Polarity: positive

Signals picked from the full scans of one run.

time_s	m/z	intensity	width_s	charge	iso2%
909	242.962	2.9e1	17	-	-
909	702.544	2.5e1	20	-	-
909	480.320	2.1e1	27	-	-
909	170.097	1.5e1	9	-	-
910	139.989	2.9e1	33	-	-
910	607.120	2.2e1	17	-	-
910	756.578	2.2e1	10	-	-
910	108.518	1.1e1	19	-	-
910	313.913	9.1e0	6	-	-
911	432.261	2.5e1	9	-	-
911	323.132	8.1e0	7	-	-
912	141.964	2.2e1	16	-	-
913	506.204	2.3e1	7	-	-
913	440.357	1.4e1	8	-	-
913	282.226	1.0e1	8	-	-
913	545.202	6.6e0	7	-	-
914	669.295	2.8e1	5	-	-
914	658.526	2.6e1	6	1	-
914	245.888	2.2e1	21	-	-
914	675.447	2.0e1	4	-	-
914	102.093	1.9e1	13	-	-
915	482.408	1.9e1	15	-	-
915	149.938	1.8e1	11	-	-
915	142.993	1.7e1	21	-	-
915	512.434	8.1e0	9	-	-
916	113.967	2.8e1	33	-	-
916	623.276	1.4e1	7	-	-
916	528.428	1.1e1	9	-	-
916	648.421	1.1e1	7	-	-
916	102.130	1.0e1	19	-	-
916	119.962	9.1e0	27	-	-
916	597.472	6.1e0	5	-	-
917	338.353	3.0e1	9	-	-
917	570.210	2.6e1	5	-	-
917	373.104	2.5e1	5	-	-
917	784.580	1.2e1	6	-	-
917	571.453	1.0e1	7	-	-
917	482.827	8.1e0	9	-	-
917	109.106	5.1e0	6	-	-
918	537.162	3.0e1	7	-	-
